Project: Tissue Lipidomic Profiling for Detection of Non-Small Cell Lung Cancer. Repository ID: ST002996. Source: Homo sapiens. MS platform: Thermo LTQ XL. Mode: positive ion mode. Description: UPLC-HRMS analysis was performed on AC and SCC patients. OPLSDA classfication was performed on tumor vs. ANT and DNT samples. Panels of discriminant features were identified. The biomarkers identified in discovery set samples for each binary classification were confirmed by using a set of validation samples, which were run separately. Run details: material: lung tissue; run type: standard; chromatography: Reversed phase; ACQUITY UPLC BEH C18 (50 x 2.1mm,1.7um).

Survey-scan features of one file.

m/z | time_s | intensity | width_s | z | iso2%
121.1589 | 853 | 1.4e5 | 12 | - | -
215.1254 | 854 | 2.5e5 | 11 | - | -
638.6449 | 854 | 2.4e5 | 7 | - | -
883.7827 | 855 | 3.9e5 | 6 | - | -
341.1086 | 855 | 3.5e5 | 7 | - | -
108.9165 | 855 | 2.9e5 | 5 | - | -
758.6703 | 855 | 2.8e5 | 7 | - | -
730.6680 | 856 | 3.8e5 | 8 | 1 | -
704.6510 | 856 | 3.4e5 | 9 | - | -
682.6702 | 856 | 3.0e5 | 12 | - | -
313.2736 | 856 | 1.9e5 | 21 | - | -
757.6479 | 857 | 3.4e5 | 11 | - | -
266.0133 | 857 | 1.5e5 | 16 | - | -
460.2940 | 857 | 1.4e5 | 6 | - | -
596.5977 | 859 | 2.5e5 | 64 | - | -
632.6338 | 859 | 2.3e5 | 6 | - | -
1059.9788 | 859 | 2.1e5 | 5 | - | -
382.3313 | 859 | 1.9e5 | 5 | - | -
273.1673 | 859 | 1.7e5 | 40 | - | -
104.1074 | 859 | 1.7e5 | 5 | - | -
332.3312 | 859 | 1.6e5 | 16 | - | -
615.5781 | 859 | 1.5e5 | 33 | - | -
121.1179 | 860 | 2.3e5 | 6 | - | -
371.3157 | 860 | 1.7e5 | 7 | - | -
662.6446 | 860 | 1.6e5 | 11 | - | -
429.3883 | 860 | 1.5e5 | 12 | - | -
712.6810 | 861 | 3.7e5 | 9 | 1 | -
121.1269 | 861 | 3.3e5 | 13 | - | -
423.1475 | 861 | 1.3e5 | 15 | - | -
737.6116 | 861 | 1.2e5 | 11 | - | -
175.1190 | 862 | 1.6e5 | 11 | - | -
352.2460 | 862 | 1.5e5 | 11 | - | -
753.6428 | 863 | 1.4e5 | 11 | - | -
153.0910 | 863 | 1.3e5 | 12 | - | -
729.6011 | 863 | 1.3e5 | 8 | - | -
522.5615 | 864 | 2.6e5 | 7 | - | -
121.1593 | 864 | 1.4e5 | 9 | - | -
409.3383 | 864 | 1.4e5 | 8 | - | -
770.6131 | 866 | 1.3e5 | 11 | - | -
121.1180 | 867 | 2.6e5 | 8 | - | -
432.2802 | 867 | 2.5e5 | 550 | - | -
215.1255 | 867 | 2.1e5 | 69 | - | -
160.1808 | 867 | 1.7e5 | 33 | - | -
111.0557 | 867 | 1.7e5 | 16 | - | -
300.2900 | 867 | 1.3e5 | 11 | - | -
411.1055 | 868 | 2.0e5 | 59 | - | -
555.1710 | 868 | 1.5e5 | 8 | - | -
369.3513 | 868 | 1.5e5 | 16 | - | -
750.6604 | 868 | 1.2e5 | 8 | - | -
184.0639 | 869 | 2.2e5 | 40 | - | -
867.7049 | 869 | 2.0e5 | 14 | - | -
774.6955 | 869 | 1.8e5 | 6 | - | -
666.5832 | 869 | 1.5e5 | 5 | - | -
223.1692 | 869 | 1.2e5 | 7 | - | -
664.6605 | 870 | 2.6e5 | 7 | - | -
144.1747 | 870 | 1.9e5 | 32 | - | -
104.1075 | 870 | 1.9e5 | 6 | - | -
355.3683 | 870 | 1.8e5 | 32 | - | -
755.6171 | 870 | 1.8e5 | 11 | - | -
214.1801 | 870 | 1.6e5 | 13 | - | -
143.0816 | 870 | 1.5e5 | 19 | - | -
155.0703 | 870 | 1.3e5 | 15 | - | -
694.6709 | 871 | 2.7e5 | 11 | - | -
821.6780 | 871 | 2.4e5 | 18 | - | -
246.2427 | 871 | 1.9e5 | 69 | - | -
677.6637 | 871 | 1.8e5 | 12 | - | -
163.0978 | 871 | 1.8e5 | 28 | - | -
137.0961 | 871 | 1.8e5 | 42 | - | -
341.1088 | 873 | 2.6e5 | 5 | - | -
570.4582 | 873 | 1.9e5 | 15 | - | -
299.0619 | 873 | 1.8e5 | 5 | - | -
167.1067 | 873 | 1.7e5 | 18 | - | -
204.1232 | 873 | 1.4e5 | 13 | - | -
131.1625 | 873 | 1.4e5 | 11 | - | -
332.3313 | 873 | 1.4e5 | 8 | - | -
517.3117 | 873 | 1.2e5 | 11 | - | -
726.6964 | 874 | 2.7e5 | 9 | - | -
704.6527 | 874 | 2.0e5 | 21 | - | -
128.1072 | 874 | 2.0e5 | 117 | - | -
748.6784 | 874 | 2.0e5 | 8 | - | -
192.1383 | 874 | 1.7e5 | 56 | - | -
135.0805 | 874 | 1.2e5 | 7 | - | -
743.6157 | 875 | 3.8e5 | 13 | 1 | -
717.6009 | 875 | 2.8e5 | 20 | - | -
173.0921 | 875 | 1.8e5 | 41 | - | -
186.1125 | 876 | 2.2e5 | 84 | - | -
221.0422 | 876 | 1.7e5 | 19 | - | -
406.3013 | 876 | 1.5e5 | 51 | - | -
162.1489 | 876 | 1.5e5 | 20 | - | -
265.1955 | 876 | 1.3e5 | 10 | - | -
738.6605 | 877 | 2.9e5 | 14 | 1 | -
414.4303 | 877 | 1.5e5 | 16 | - | -
688.6572 | 878 | 2.7e5 | 7 | - | -
411.0295 | 878 | 1.9e5 | 57 | - | -
104.1074 | 878 | 1.7e5 | 64 | - | -
433.2418 | 878 | 1.5e5 | 10 | - | -
474.3039 | 878 | 1.3e5 | 12 | - | -
151.0353 | 878 | 1.3e5 | 10 | - | -
326.1163 | 878 | 1.2e5 | 13 | - | -
666.6752 | 880 | 2.8e5 | 7 | - | -
719.6305 | 880 | 1.9e5 | 8 | - | -
737.5747 | 880 | 1.5e5 | 8 | - | -
658.9133 | 880 | 1.3e5 | 8 | - | -
121.1180 | 881 | 2.7e5 | 9 | - | -
758.6993 | 881 | 2.6e5 | 8 | - | -
718.7060 | 881 | 2.6e5 | 6 | - | -
267.1759 | 881 | 1.7e5 | 31 | - | -
546.4885 | 881 | 1.6e5 | 18 | - | -
365.2961 | 881 | 1.2e5 | 14 | - | -
732.6833 | 882 | 3.8e5 | 8 | 1 | -
722.5052 | 882 | 3.5e5 | 40 | - | -
869.7202 | 882 | 3.5e5 | 16 | 1 | -
474.2855 | 882 | 2.4e5 | 72 | - | -
660.6653 | 882 | 2.2e5 | 6 | - | -
732.6192 | 882 | 2.2e5 | 21 | - | -
598.5771 | 882 | 2.0e5 | 15 | - | -
119.0899 | 882 | 1.8e5 | 41 | - | -
177.1023 | 882 | 1.6e5 | 35 | - | -
364.1215 | 882 | 1.4e5 | 8 | - | -
495.3325 | 883 | 1.8e5 | 44 | - | -
864.7644 | 883 | 1.7e5 | 7 | - | -
449.1179 | 883 | 1.6e5 | 8 | - | -
174.1278 | 883 | 1.5e5 | 19 | - | -
520.3331 | 883 | 1.3e5 | 5 | - | -
731.6167 | 884 | 2.4e5 | 12 | - | -
890.7802 | 884 | 2.2e5 | 14 | 1 | -
355.3682 | 884 | 1.9e5 | 28 | - | -
556.4427 | 884 | 1.9e5 | 29 | - | -
138.0550 | 884 | 1.8e5 | 38 | - | -
429.3884 | 884 | 1.6e5 | 10 | - | -
407.3113 | 884 | 1.3e5 | 12 | - | -
730.6684 | 885 | 3.6e5 | 8 | 1 | -
740.7123 | 885 | 3.5e5 | 10 | - | -
795.6473 | 885 | 3.4e5 | 12 | - | -
843.7055 | 885 | 2.3e5 | 36 | - | -
790.6931 | 885 | 2.1e5 | 9 | - | -
416.3928 | 885 | 1.6e5 | 37 | - | -
707.4915 | 885 | 1.6e5 | 7 | - | -
155.1066 | 885 | 1.5e5 | 9 | - | -
762.6945 | 887 | 3.1e5 | 7 | 1 | -
233.1747 | 887 | 2.2e5 | 286 | - | -
435.3639 | 887 | 2.1e5 | 40 | - | -
271.3188 | 887 | 1.9e5 | 75 | - | -
172.1696 | 887 | 1.5e5 | 23 | - | -
352.2460 | 887 | 1.4e5 | 9 | - | -
204.1231 | 887 | 1.4e5 | 7 | - | -
759.2227 | 888 | 1.4e5 | 9 | - | -
896.7392 | 889 | 3.3e5 | 15 | - | -
901.6469 | 889 | 3.0e5 | 5 | 1 | -
921.7500 | 889 | 2.9e5 | 15 | 1 | -
504.3199 | 889 | 2.9e5 | 62 | - | -
121.1175 | 889 | 2.5e5 | 23 | - | -
206.0458 | 889 | 2.4e5 | 106 | - | -
773.6047 | 889 | 2.1e5 | 6 | - | -
923.7636 | 889 | 1.9e5 | 9 | - | -
136.0869 | 889 | 1.5e5 | 14 | - | -
136.0618 | 889 | 1.4e5 | 7 | - | -
143.0816 | 889 | 1.3e5 | 10 | - | -
1143.0732 | 890 | 3.0e5 | 5 | - | -
915.6832 | 890 | 2.2e5 | 7 | - | -
476.3067 | 890 | 1.9e5 | 75 | - | -
292.1276 | 890 | 1.6e5 | 16 | - | -
199.1692 | 890 | 1.5e5 | 10 | - | -
636.9001 | 891 | 2.8e5 | 139 | - | -
341.1085 | 891 | 2.0e5 | 5 | - | -
163.1230 | 891 | 1.7e5 | 39 | - | -
779.6591 | 891 | 1.2e5 | 7 | - | -
170.0662 | 892 | 3.1e5 | 141 | - | -
423.1474 | 892 | 1.7e5 | 43 | - | -
322.3186 | 892 | 1.6e5 | 26 | - | -
732.7225 | 894 | 3.3e5 | 6 | - | -
799.6203 | 894 | 2.9e5 | 9 | 1 | -
399.2361 | 894 | 2.3e5 | 146 | - | -
192.1382 | 894 | 1.9e5 | 9 | - | -
197.0372 | 894 | 1.8e5 | 40 | - | -
300.2018 | 894 | 1.5e5 | 39 | - | -
710.7016 | 894 | 1.4e5 | 6 | - | -
123.0807 | 894 | 1.4e5 | 9 | - | -
719.6291 | 894 | 1.4e5 | 8 | - | -
686.2016 | 894 | 1.3e5 | 8 | - | -
195.1591 | 895 | 2.0e5 | 22 | - | -
139.9879 | 895 | 1.3e5 | 13 | - | -
714.6733 | 896 | 3.6e5 | 7 | 1 | -
699.5679 | 896 | 2.9e5 | 6 | - | -
443.4047 | 896 | 2.9e5 | 9 | - | -
121.1268 | 896 | 2.7e5 | 16 | - | -
704.6907 | 896 | 2.5e5 | 5 | - | -
692.6917 | 896 | 2.0e5 | 7 | - | -
745.6871 | 896 | 2.0e5 | 6 | - | -
151.0352 | 896 | 1.7e5 | 12 | - | -
399.0715 | 896 | 1.2e5 | 10 | - | -
259.0811 | 896 | 1.2e5 | 6 | - | -
703.6208 | 897 | 3.4e5 | 8 | 1 | -
175.1190 | 897 | 2.1e5 | 23 | - | -
321.1311 | 897 | 1.4e5 | 19 | - | -
809.6622 | 898 | 3.4e5 | 13 | 1 | -
804.7074 | 898 | 3.1e5 | 12 | 1 | -
761.6072 | 898 | 2.9e5 | 10 | - | -
132.1020 | 898 | 2.1e5 | 59 | - | -
624.2363 | 898 | 1.6e5 | 19 | - | -
121.1179 | 899 | 2.5e5 | 24 | - | -
356.3159 | 899 | 1.9e5 | 9 | - | -
526.4316 | 899 | 1.9e5 | 33 | - | -
454.3275 | 899 | 1.7e5 | 22 | - | -
471.4159 | 899 | 1.3e5 | 17 | - | -
365.2952 | 899 | 1.3e5 | 12 | - | -
1028.5548 | 901 | 2.2e5 | 50 | - | -
395.1332 | 901 | 1.7e5 | 16 | - | -
473.2650 | 902 | 2.0e5 | 38 | - | -
205.0769 | 902 | 1.8e5 | 21 | - | -
695.4995 | 902 | 1.6e5 | 7 | - | -
195.1380 | 902 | 1.5e5 | 8 | - | -
411.0296 | 902 | 1.5e5 | 21 | - | -
242.2842 | 902 | 1.4e5 | 13 | - | -
871.7364 | 903 | 3.3e5 | 19 | 1 | -
694.7069 | 903 | 3.1e5 | 5 | - | -
512.4161 | 903 | 2.3e5 | 189 | - | -
870.7371 | 903 | 2.0e5 | 8 | - | -
204.1232 | 903 | 1.6e5 | 14 | - | -
716.6887 | 904 | 3.1e5 | 7 | 1 | -
924.7702 | 904 | 1.5e5 | 8 | - | -
760.7128 | 905 | 3.8e5 | 6 | - | -
892.7948 | 905 | 2.2e5 | 10 | - | -
717.6367 | 905 | 2.1e5 | 8 | - | -
172.2059 | 905 | 2.1e5 | 100 | - | -
407.3116 | 905 | 1.9e5 | 13 | - | -
380.3374 | 905 | 1.7e5 | 35 | - | -
270.2427 | 905 | 1.5e5 | 9 | - | -
119.0857 | 905 | 1.3e5 | 13 | - | -
186.1853 | 906 | 1.6e5 | 12 | - | -
382.3314 | 906 | 1.4e5 | 12 | - | -
870.7539 | 908 | 3.9e5 | 13 | - | -
706.7067 | 908 | 3.3e5 | 6 | - | -
881.7671 | 908 | 2.2e5 | 6 | - | -
283.2631 | 908 | 1.7e5 | 24 | - | -
111.0557 | 908 | 1.6e5 | 30 | - | -
683.6010 | 909 | 3.7e5 | 6 | - | -
839.6514 | 909 | 3.7e5 | 13 | 1 | -
923.7679 | 909 | 3.1e5 | 20 | - | -
775.6208 | 909 | 3.1e5 | 16 | - | -
859.7855 | 909 | 2.8e5 | 7 | - | -
721.5549 | 909 | 2.4e5 | 9 | - | -
891.6820 | 909 | 2.0e5 | 13 | - | -
298.2438 | 909 | 1.7e5 | 16 | - | -
845.7417 | 909 | 1.7e5 | 14 | - | -
435.3639 | 910 | 1.8e5 | 8 | - | -
337.3296 | 910 | 1.7e5 | 61 | - | -
292.1278 | 910 | 1.6e5 | 17 | - | -
123.0807 | 910 | 1.5e5 | 9 | - | -
759.2222 | 910 | 1.4e5 | 11 | - | -
144.1747 | 911 | 2.0e5 | 86 | - | -
884.7541 | 911 | 1.9e5 | 9 | - | -
205.0784 | 911 | 1.7e5 | 15 | - | -
184.0639 | 911 | 1.5e5 | 16 | - | -
364.1215 | 911 | 1.5e5 | 22 | - | -
443.4045 | 912 | 3.5e5 | 12 | - | -
828.6550 | 912 | 3.2e5 | 16 | - | -
624.2365 | 912 | 1.7e5 | 17 | - | -
251.2005 | 912 | 1.7e5 | 35 | - | -
177.1274 | 912 | 1.5e5 | 9 | - | -
849.6926 | 913 | 3.1e5 | 20 | 1 | -
659.4093 | 913 | 1.8e5 | 9 | - | -
138.0550 | 913 | 1.8e5 | 13 | - | -
327.0781 | 913 | 1.6e5 | 9 | - | -
267.0951 | 915 | 1.4e5 | 7 | - | -
445.4274 | 915 | 1.3e5 | 14 | - | -
365.2957 | 915 | 1.3e5 | 8 | - | -
844.7380 | 916 | 2.6e5 | 17 | - | -
125.1075 | 916 | 2.3e5 | 95 | - | -
685.2036 | 916 | 2.1e5 | 13 | - | -
174.1277 | 916 | 1.9e5 | 29 | - | -
429.3884 | 916 | 1.8e5 | 11 | - | -
570.4578 | 916 | 1.7e5 | 18 | - | -
313.2737 | 916 | 1.5e5 | 16 | - | -
205.0772 | 917 | 2.1e5 | 34 | - | -
209.1536 | 917 | 1.9e5 | 14 | - | -
279.2318 | 917 | 1.9e5 | 74 | - | -
332.3313 | 917 | 1.4e5 | 36 | - | -
334.2354 | 917 | 1.3e5 | 8 | - | -
213.1597 | 917 | 1.3e5 | 9 | - | -
742.7050 | 918 | 2.7e5 | 6 | - | -
432.2803 | 918 | 2.2e5 | 23 | - | -
854.6720 | 918 | 1.9e5 | 7 | - | -
177.1023 | 918 | 1.7e5 | 37 | - | -
172.1695 | 918 | 1.6e5 | 15 | - | -
899.7693 | 919 | 2.6e5 | 20 | - | -
853.6677 | 919 | 2.2e5 | 11 | - | -
731.6521 | 919 | 1.8e5 | 8 | - | -
197.0372 | 919 | 1.7e5 | 9 | - | -
796.6299 | 919 | 1.7e5 | 16 | - | -
709.6453 | 919 | 1.6e5 | 14 | - | -
268.2271 | 919 | 1.6e5 | 25 | - | -
695.4993 | 919 | 1.5e5 | 23 | - | -
395.1334 | 919 | 1.5e5 | 11 | - | -
1027.5513 | 920 | 3.5e5 | 93 | - | -
722.6465 | 920 | 2.8e5 | 16 | - | -
863.7095 | 920 | 2.0e5 | 11 | - | -
435.3638 | 920 | 1.6e5 | 32 | - | -
267.1759 | 922 | 1.8e5 | 36 | - | -
135.0805 | 922 | 1.6e5 | 8 | - | -
142.1227 | 922 | 1.4e5 | 16 | - | -
237.0913 | 922 | 1.2e5 | 12 | - | -
371.3155 | 923 | 2.0e5 | 56 | - | -
449.1179 | 923 | 2.0e5 | 41 | - | -
364.9161 | 923 | 1.5e5 | 35 | - | -
382.3313 | 923 | 1.4e5 | 16 | - | -
1002.8313 | 924 | 3.7e5 | 9 | 1 | -
976.8165 | 924 | 2.8e5 | 9 | 1 | -
251.1431 | 924 | 1.9e5 | 13 | - | -
766.6478 | 924 | 1.7e5 | 14 | - | -
407.3115 | 924 | 1.6e5 | 13 | - | -
184.0639 | 925 | 1.9e5 | 20 | - | -
298.2437 | 925 | 1.6e5 | 9 | - | -
409.3385 | 925 | 1.4e5 | 30 | - | -
924.7859 | 926 | 2.8e5 | 19 | 1 | -
722.5047 | 926 | 2.2e5 | 16 | - | -
549.4882 | 926 | 1.8e5 | 12 | - | -
473.2651 | 926 | 1.7e5 | 37 | - | -
157.1224 | 926 | 1.5e5 | 8 | - | -
734.7382 | 927 | 2.9e5 | 12 | - | -
950.8004 | 927 | 2.2e5 | 13 | - | -
429.3885 | 927 | 1.7e5 | 8 | - | -
523.4725 | 927 | 1.7e5 | 11 | - | -
111.0557 | 927 | 1.6e5 | 14 | - | -
786.6213 | 929 | 1.9e5 | 15 | - | -
759.2218 | 929 | 1.6e5 | 8 | - | -
120.1103 | 929 | 1.5e5 | 7 | - | -
611.1857 | 929 | 1.4e5 | 21 | - | -
451.3224 | 930 | 2.4e5 | 15 | - | -
495.3323 | 931 | 2.0e5 | 51 | - | -
153.0910 | 931 | 1.6e5 | 16 | - | -
939.8059 | 931 | 1.6e5 | 11 | - | -
131.1625 | 931 | 1.6e5 | 6 | - | -
790.6740 | 932 | 1.9e5 | 12 | - | -
719.6299 | 932 | 1.7e5 | 8 | - | -
323.0554 | 932 | 1.6e5 | 18 | - | -
123.0807 | 932 | 1.5e5 | 14 | - | -
425.3048 | 932 | 1.4e5 | 12 | - | -
736.7538 | 933 | 3.1e5 | 12 | - | -
221.0422 | 933 | 2.1e5 | 47 | - | -
886.7788 | 933 | 2.0e5 | 19 | - | -
216.1595 | 933 | 1.9e5 | 79 | - | -
556.4428 | 933 | 1.9e5 | 36 | - | -
772.2736 | 933 | 1.5e5 | 11 | - | -
146.0812 | 933 | 1.4e5 | 11 | - | -
792.6712 | 933 | 1.4e5 | 5 | - | -
758.7351 | 934 | 3.2e5 | 7 | - | -
912.7864 | 934 | 2.6e5 | 15 | 1 | -
802.7618 | 934 | 2.2e5 | 6 | - | -
214.1801 | 934 | 2.0e5 | 23 | - | -
342.1397 | 934 | 1.9e5 | 34 | - | -
313.2739 | 934 | 1.9e5 | 11 | - | -
685.2029 | 934 | 1.9e5 | 24 | - | -
242.2842 | 934 | 1.7e5 | 11 | - | -
331.3401 | 934 | 1.7e5 | 42 | - | -
167.1067 | 934 | 1.7e5 | 21 | - | -
338.3250 | 934 | 1.3e5 | 15 | - | -
177.1274 | 934 | 1.2e5 | 16 | - | -
938.8009 | 936 | 2.6e5 | 7 | - | -
891.7406 | 936 | 1.6e5 | 8 | - | -
387.1077 | 936 | 1.4e5 | 12 | - | -
119.0899 | 937 | 2.0e5 | 30 | - | -
881.6995 | 937 | 1.9e5 | 7 | - | -
163.1117 | 937 | 1.5e5 | 30 | - | -
121.1171 | 938 | 2.9e5 | 27 | - | -
770.7357 | 938 | 1.8e5 | 5 | - | -
124.0759 | 938 | 1.6e5 | 16 | - | -
380.3373 | 938 | 1.6e5 | 33 | - | -
548.8480 | 939 | 2.5e5 | 56 | - | -
858.7885 | 939 | 2.4e5 | 7 | - | -
722.5033 | 939 | 2.2e5 | 9 | - | -
192.1383 | 939 | 1.8e5 | 51 | - | -
311.2388 | 939 | 1.7e5 | 21 | - | -
292.1276 | 939 | 1.4e5 | 21 | - | -
406.2935 | 940 | 1.5e5 | 35 | - | -
142.1227 | 940 | 1.5e5 | 13 | - | -
476.3068 | 940 | 1.4e5 | 23 | - | -
523.4722 | 941 | 3.2e5 | 9 | - | -
916.8323 | 941 | 2.6e5 | 9 | - | -
942.8468 | 941 | 2.3e5 | 5 | - | -
125.1075 | 941 | 2.0e5 | 9 | - | -
210.1101 | 941 | 2.0e5 | 88 | - | -
266.0133 | 941 | 1.9e5 | 7 | - | -
150.1125 | 941 | 1.6e5 | 30 | - | -
174.1278 | 941 | 1.5e5 | 21 | - | -
227.1835 | 943 | 1.9e5 | 111 | - | -
283.2631 | 943 | 1.8e5 | 26 | - | -
332.3312 | 943 | 1.7e5 | 19 | - | -
890.8153 | 944 | 2.6e5 | 11 | 1 | -
121.0399 | 944 | 2.2e5 | 128 | - | -
279.2318 | 944 | 2.1e5 | 35 | - | -
915.8093 | 944 | 2.1e5 | 11 | - | -
635.5013 | 944 | 1.8e5 | 16 | - | -
111.0556 | 944 | 1.7e5 | 16 | - | -
865.8038 | 944 | 1.7e5 | 8 | - | -
790.6727 | 944 | 1.7e5 | 15 | - | -
300.2896 | 944 | 1.4e5 | 20 | - | -
314.2688 | 944 | 1.2e5 | 9 | - | -
365.0753 | 945 | 2.4e5 | 98 | - | -
414.2694 | 945 | 1.7e5 | 20 | - | -
